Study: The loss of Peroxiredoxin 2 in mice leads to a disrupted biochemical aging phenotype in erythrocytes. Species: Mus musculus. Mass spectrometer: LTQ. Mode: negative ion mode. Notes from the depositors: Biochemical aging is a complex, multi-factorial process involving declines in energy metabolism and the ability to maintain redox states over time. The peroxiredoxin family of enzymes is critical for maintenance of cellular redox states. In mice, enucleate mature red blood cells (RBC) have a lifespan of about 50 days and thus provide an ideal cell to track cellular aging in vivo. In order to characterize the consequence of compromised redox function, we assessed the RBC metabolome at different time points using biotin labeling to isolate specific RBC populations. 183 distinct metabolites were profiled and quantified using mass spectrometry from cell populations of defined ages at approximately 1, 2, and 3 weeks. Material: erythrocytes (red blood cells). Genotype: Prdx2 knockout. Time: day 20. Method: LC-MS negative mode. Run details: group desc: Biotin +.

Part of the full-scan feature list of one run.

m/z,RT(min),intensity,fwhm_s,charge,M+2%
435.7,5.63,7.2e3,3,-,-
546.3,5.63,5.4e3,3,-,-
432.4,5.63,4.4e3,6,-,-
642.5,5.63,1.2e4,1,-,-
481.5,5.63,1.1e4,2,-,-
461.5,5.63,1.1e4,2,-,-
879.4,5.63,1.1e4,3,-,-
415.4,5.63,8.7e3,5,-,-
763.5,5.63,8.2e3,5,-,-
247.3,5.63,8.1e3,2,-,-
355.6,5.63,8.0e3,3,-,-
512.8,5.63,7.4e3,3,-,-
866.3,5.63,7.2e3,3,-,-
209.1,5.63,6.0e3,10,-,-
817.6,5.63,5.4e3,4,-,-
825.5,5.63,3.6e3,3,-,-
765.4,5.64,1.3e4,3,-,-
937.5,5.64,1.2e4,2,-,-
837.5,5.64,1.1e4,3,-,-
478.0,5.64,1.1e4,3,-,-
838.3,5.64,1.0e4,3,-,-
788.3,5.64,9.6e3,2,-,-
936.2,5.64,9.1e3,4,-,-
120.3,5.64,6.9e3,12,-,-
686.6,5.64,6.4e3,5,-,-
734.5,5.64,6.2e3,2,-,-
354.7,5.65,1.1e4,2,-,-
595.3,5.65,1.0e4,3,-,-
375.3,5.65,9.1e3,4,-,-
583.6,5.65,9.0e3,2,-,-
562.8,5.65,7.6e3,4,-,-
828.4,5.65,5.8e3,5,-,-
224.2,5.65,5.3e3,2,-,-
470.8,5.65,4.4e3,3,-,-
877.7,5.65,1.1e4,3,1,-
169.3,5.65,8.8e3,3,-,-
170.2,5.65,7.9e3,4,-,-
852.3,5.65,7.5e3,6,-,-
141.1,5.65,6.0e3,8,-,-
295.4,5.66,1.0e4,2,-,-
